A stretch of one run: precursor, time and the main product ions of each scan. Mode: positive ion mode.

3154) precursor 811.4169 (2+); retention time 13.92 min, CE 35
#	MZ	RA
1	308.185	42
2	456.183	33
3	538.224	30
4	665.822	84
5	666.539	133
6	680.103	736
7	681.024	90
8	722.647	187
9	723.564	35
10	727.597	66
11	728.263	34
12	736.360	1000
13	737.024	911
14	737.951	43
15	787.837	138
16	788.628	157
17	793.258	118
18	794.092	51
19	801.755	106
20	994.521	57
21	995.545	33
22	1065.483	117
23	1066.468	71
24	1164.478	254
25	1165.499	162
26	1166.534	50
27	1221.583	98
28	1222.613	76

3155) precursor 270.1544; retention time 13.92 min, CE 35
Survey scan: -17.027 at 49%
#	MZ	RA
1	95.105	22
2	158.171	97
3	177.972	36
4	181.958	70
5	182.941	22
6	196.153	29
7	199.215	44
8	203.953	72
9	206.077	37
10	207.926	25
11	213.043	49
12	224.201	23
13	225.112	35
14	226.097	96
15	227.181	38
16	228.000	34
17	228.992	359
18	234.207	27
19	239.983	48
20	241.961	330
21	242.937	58
22	246.990	81
23	251.898	323
24	252.912	1000
25	254.028	71
26	255.040	57
27	261.059	22
28	261.883	53

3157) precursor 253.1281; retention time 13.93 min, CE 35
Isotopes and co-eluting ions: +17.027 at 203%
#	MZ	RA
1	73.081	52
2	90.967	406
3	120.163	652
4	127.070	24
5	137.108	47
6	146.907	57
7	150.987	174
8	163.147	82
9	171.085	27
10	182.088	44
11	183.209	62
12	192.984	90
13	197.241	188
14	207.065	317
15	208.244	487
16	209.056	85
17	211.224	103
18	212.017	119
19	217.167	165
20	224.969	119
21	226.974	32
22	231.978	42
23	233.081	25
24	235.038	750
25	235.919	114
26	236.926	1000
27	237.959	41
28	244.116	132

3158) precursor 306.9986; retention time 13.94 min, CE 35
#	MZ	RA
1	130.068	29
2	261.014	33
3	265.953	1000
4	275.743	22
5	289.201	42

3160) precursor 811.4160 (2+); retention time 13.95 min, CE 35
#	MZ	RA
1	308.293	25
2	456.134	21
3	626.412	20
4	665.888	101
5	666.605	53
6	680.098	531
7	681.073	81
8	722.613	143
9	723.536	33
10	727.700	47
11	736.600	1000
12	737.535	140
13	787.810	93
14	788.427	90
15	789.153	29
16	793.160	73
17	794.123	42
18	802.097	66
19	994.474	33
20	995.612	26
21	1065.418	62
22	1066.412	40
23	1067.481	21
24	1164.525	145
25	1165.590	99
26	1166.563	33
27	1221.570	59
28	1222.580	44

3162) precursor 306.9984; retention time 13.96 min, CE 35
#	MZ	RA
1	130.135	46
2	204.981	24
3	217.036	27
4	240.976	30
5	260.192	15
6	261.110	43
7	263.050	11
8	265.868	1000
9	278.850	10
10	288.895	81

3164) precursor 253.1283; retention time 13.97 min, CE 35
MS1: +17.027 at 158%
#	MZ	RA
1	91.113	93
2	141.082	30
3	145.091	42
4	147.148	27
5	151.160	99
6	155.075	37
7	156.848	25
8	162.896	45
9	182.115	65
10	183.080	45
11	197.221	108
12	199.082	53
13	207.054	233
14	209.174	27
15	211.862	249
16	215.824	40
17	216.950	53
18	222.109	25
19	223.039	28
20	224.107	39
21	225.042	103
22	233.132	29
23	235.053	488
24	236.100	50
25	236.995	1000
26	238.174	34
27	239.039	45
28	244.276	197

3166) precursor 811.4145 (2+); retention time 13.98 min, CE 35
#	MZ	RA
1	308.180	40
2	439.229	36
3	538.368	35
4	665.998	217
5	666.945	31
6	680.076	755
7	680.966	163
8	722.604	236
9	723.564	52
10	727.655	90
11	736.315	974
12	736.992	1000
13	737.970	48
14	788.110	274
15	789.020	72
16	793.096	112
17	793.993	81
18	801.690	90
19	994.522	51
20	995.583	36
21	1065.455	119
22	1066.509	68
23	1164.488	262
24	1165.543	188
25	1166.631	49
26	1221.590	106
27	1222.707	58
28	1223.739	30

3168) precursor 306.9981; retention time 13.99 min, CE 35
#	MZ	RA
1	130.059	20
2	261.072	26
3	265.886	1000
4	282.977	26
5	283.749	54
6	288.968	20
7	298.720	14

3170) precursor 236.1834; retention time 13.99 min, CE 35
#	MZ	RA
1	86.123	924
2	87.099	553
3	151.132	99
4	166.142	1000
5	195.018	17
6	218.028	12
7	221.109	37

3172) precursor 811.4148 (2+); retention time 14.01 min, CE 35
#	MZ	RA
1	308.141	26
2	456.247	24
3	538.271	19
4	665.990	112
5	666.978	25
6	680.062	484
7	680.991	94
8	722.351	78
9	722.951	70
10	723.577	20
11	727.611	40
12	728.476	19
13	736.572	1000
14	737.479	179
15	788.149	181
16	788.989	34
17	793.203	71
18	794.079	36
19	801.698	59
20	994.442	42
21	995.468	24
22	1065.518	75
23	1066.529	40
24	1164.462	159
25	1165.510	102
26	1166.547	37
27	1221.545	73
28	1222.583	40

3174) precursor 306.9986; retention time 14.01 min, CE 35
#	MZ	RA
1	130.134	86
2	205.039	44
3	217.120	50
4	218.062	11
5	229.091	22
6	240.991	48
7	248.997	16
8	260.229	15
9	261.016	56
10	262.977	15
11	265.872	1000
12	269.814	36
13	278.966	17
14	288.967	106
15	297.979	37
16	298.715	56

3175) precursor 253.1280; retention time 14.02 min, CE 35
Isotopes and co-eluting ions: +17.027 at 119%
#	MZ	RA
1	73.064	43
2	126.996	31
3	147.023	29
4	162.959	125
5	171.062	33
6	176.924	30
7	182.093	128
8	183.209	57
9	193.040	31
10	195.217	31
11	197.237	112
12	199.079	67
13	207.136	284
14	208.084	355
15	208.948	113
16	209.800	36
17	210.988	129
18	212.009	205
19	214.066	34
20	217.080	111
21	222.877	42
22	225.126	125
23	235.237	525
24	236.026	55
25	237.009	1000
26	238.127	38
27	243.867	83
28	244.906	141

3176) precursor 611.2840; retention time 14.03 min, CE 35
#	MZ	RA
1	174.106	27
2	195.161	105
3	196.139	63
4	224.246	19
5	236.093	63
6	237.138	39
7	365.144	63
8	366.208	102
9	367.221	50
10	368.142	57
11	369.263	126
12	370.203	33
13	397.236	407
14	398.224	968
15	399.234	240
16	434.244	22
17	435.302	27
18	436.261	62
19	437.240	118
20	438.303	27
21	448.209	483
22	449.271	1000
23	450.363	165
24	577.560	30
25	578.292	263
26	579.361	125
27	592.408	30
28	593.289	34

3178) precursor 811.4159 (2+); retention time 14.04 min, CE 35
#	MZ	RA
1	308.287	24
2	538.339	20
3	665.927	95
4	666.600	68
5	680.106	452
6	680.892	73
7	681.498	21
8	722.656	118
9	723.497	29
10	727.464	23
11	728.224	32
12	736.607	1000
13	737.581	129
14	788.125	150
15	789.092	50
16	793.161	76
17	793.851	30
18	794.507	17
19	801.735	81
20	994.397	32
21	995.508	31
22	1065.559	72
23	1066.520	48
24	1164.601	195
25	1165.672	81
26	1166.638	26
27	1221.656	77
28	1222.620	35

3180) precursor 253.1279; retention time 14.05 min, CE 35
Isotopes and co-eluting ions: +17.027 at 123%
#	MZ	RA
1	90.973	425
2	94.960	46
3	97.120	69
4	127.157	47
5	144.856	41
6	151.126	171
7	157.024	39
8	163.101	129
9	179.120	47
10	182.193	446
11	195.106	49
12	197.203	122
13	198.925	152
14	207.095	486
15	208.090	454
16	208.971	89
17	211.201	190
18	212.031	196
19	217.169	136
20	225.048	48
21	229.762	66
22	235.268	458
23	237.008	1000
24	238.233	88
25	241.894	38
26	243.984	176
27	244.785	74
28	251.294	38

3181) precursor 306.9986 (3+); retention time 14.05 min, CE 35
#	MZ	RA
1	130.165	76
2	145.132	13
3	163.061	29
4	204.048	15
5	205.081	77
6	217.000	115
7	218.046	19
8	229.099	35
9	230.948	20
10	241.099	87
11	242.635	35
12	247.017	26
13	249.016	19
14	261.045	58
15	262.967	13
16	265.960	1000
17	269.721	40
18	271.175	16
19	275.527	50
20	276.207	12
21	278.709	22
22	279.971	13
23	283.528	62
24	288.263	28
25	289.038	39
26	298.427	83
27	355.172	86
28	484.114	57

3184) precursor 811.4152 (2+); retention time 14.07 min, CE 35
#	MZ	RA
1	308.154	24
2	538.237	18
3	666.042	111
4	667.025	24
5	671.665	21
6	680.081	527
7	681.114	63
8	722.358	74
9	723.052	75
10	727.655	48
11	728.461	27
12	736.584	1000
13	737.498	191
14	787.892	118
15	788.575	103
16	793.126	70
17	794.059	59
18	801.722	53
19	994.514	48
20	995.581	17
21	1065.486	71
22	1066.467	45
23	1164.556	169
24	1165.555	85
25	1166.602	36
26	1221.561	63
27	1222.604	49
28	1223.593	22

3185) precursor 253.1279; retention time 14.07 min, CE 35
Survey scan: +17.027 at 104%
#	MZ	RA
1	90.994	368
2	109.022	42
3	120.014	35
4	128.064	34
5	144.842	66
6	151.123	132
7	163.107	59
8	176.990	58
9	181.113	41
10	182.119	242
11	193.940	43
12	195.148	38
13	197.100	236
14	199.087	54
15	207.082	271
16	208.133	420
17	208.940	127
18	211.111	120
19	212.075	227
20	214.839	44
21	217.183	51
22	225.029	121
23	232.143	35
24	233.133	36
25	235.163	373
26	236.883	1000
27	238.192	35
28	244.175	151

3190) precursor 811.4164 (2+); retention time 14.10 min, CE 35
#	MZ	RA
1	308.261	32
2	439.121	21
3	456.208	24
4	666.053	129
5	667.094	24
6	671.336	17
7	680.075	501
8	681.038	103
9	722.680	151
10	723.520	26
11	727.920	47
12	728.733	14
13	736.572	1000
14	737.555	166
15	780.287	15
16	788.099	190
17	789.090	39
18	793.227	74
19	794.012	51
20	801.652	59
21	994.462	37
22	1065.401	57
23	1066.426	38
24	1164.548	160
25	1165.560	108
26	1166.635	27
27	1221.625	60
28	1222.521	42

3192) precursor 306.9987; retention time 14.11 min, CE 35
#	MZ	RA
1	130.087	33
2	217.116	11
3	261.135	25
4	265.847	1000
5	282.885	21
6	288.874	28
7	298.339	41

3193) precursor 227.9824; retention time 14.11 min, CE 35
#	MZ	RA
1	109.129	12
2	112.014	20
3	155.966	22
4	166.086	67
5	169.093	15
6	172.199	20
7	180.202	22
8	182.108	100
9	184.122	42
10	185.075	15
11	187.015	1000
12	193.062	23
13	200.240	51
14	205.157	33
15	207.130	24
16	209.080	50
17	210.133	172
18	216.034	15
19	219.224	22

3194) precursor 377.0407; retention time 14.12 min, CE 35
#	MZ	RA
1	308.018	320
2	308.971	1000
3	331.122	13

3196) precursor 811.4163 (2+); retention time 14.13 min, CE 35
#	MZ	RA
1	308.188	29
2	456.214	19
3	538.362	18
4	555.298	19
5	666.096	135
6	667.021	36
7	679.777	266
8	680.535	288
9	681.612	23
10	722.695	130
11	723.611	18
12	727.709	44
13	728.578	18
14	736.609	1000
15	737.485	199
16	788.094	160
17	789.059	43
18	793.268	79
19	794.145	43
20	801.706	58
21	994.360	37
22	1065.481	72
23	1066.555	42
24	1164.574	163
25	1165.580	90
26	1166.616	24
27	1221.620	58
28	1222.554	37

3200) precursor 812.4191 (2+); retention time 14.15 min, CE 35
#	MZ	RA
1	308.178	33
2	666.143	72
3	666.878	85
4	667.671	44
5	680.216	282
6	680.992	480
7	682.142	47
8	722.658	45
9	723.350	120
10	723.993	36
11	728.664	83
12	736.911	667
13	737.579	1000
14	738.571	88
15	789.046	282
16	790.007	49
17	794.149	102
18	795.112	48
19	802.758	177
20	996.428	34
21	1066.565	59
22	1067.504	65
23	1164.521	67
24	1165.536	139
25	1166.518	212
26	1167.578	40
27	1222.488	33
28	1223.564	77

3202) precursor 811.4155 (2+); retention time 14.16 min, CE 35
#	MZ	RA
1	308.190	34
2	456.262	18
3	666.056	106
4	666.953	37
5	680.100	485
6	681.009	113
7	722.349	70
8	723.136	74
9	727.745	48
10	728.625	26
11	736.603	1000
12	737.551	173
13	788.100	180
14	789.160	49
15	793.228	83
16	794.122	48
17	801.755	69
18	994.449	45
19	995.418	26
20	1065.484	68
21	1066.527	35
22	1067.498	20
23	1164.485	177
24	1165.504	103
25	1166.597	36
26	1221.599	73
27	1222.617	39
28	1223.572	19

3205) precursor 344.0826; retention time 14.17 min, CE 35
#	MZ	RA
1	103.135	66
2	149.090	549
3	160.081	39
4	161.072	24
5	166.179	22
6	178.090	642
7	179.124	1000
8	302.745	12
9	325.982	11

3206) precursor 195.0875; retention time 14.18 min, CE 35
#	MZ	RA
1	89.012	34
2	110.068	21
3	133.134	57
4	138.118	1000
5	151.175	10
6	154.021	30
7	174.124	11
8	177.133	71

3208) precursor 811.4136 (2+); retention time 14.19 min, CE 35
#	MZ	RA
1	308.188	23
2	439.134	19
3	456.324	25
4	538.281	19
5	666.062	128
6	666.990	25
7	680.086	458
8	680.983	84
9	722.647	112
10	723.562	32
11	727.631	34
12	728.297	19
13	736.603	1000
14	737.467	193
15	788.160	184
16	789.077	37
17	793.215	67
18	794.082	45
19	801.842	83
20	994.431	37
21	995.597	18
22	1065.478	70
23	1066.525	45
24	1164.517	151
25	1165.556	91
26	1166.532	42
27	1221.515	71
28	1222.633	41

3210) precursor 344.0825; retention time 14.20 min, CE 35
#	MZ	RA
1	103.107	45
2	132.134	10
3	149.005	449
4	160.171	38
5	161.079	30
6	166.182	18
7	177.986	646
8	178.992	1000
9	276.110	19
10	302.992	20

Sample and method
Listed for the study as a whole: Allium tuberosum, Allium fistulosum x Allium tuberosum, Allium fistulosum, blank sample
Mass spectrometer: LTQ-FT (Thermo Fisher Scientific)
Run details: cultivar: Nissatonegi; organism: Allium fistulosum; tissue: leaf
Study: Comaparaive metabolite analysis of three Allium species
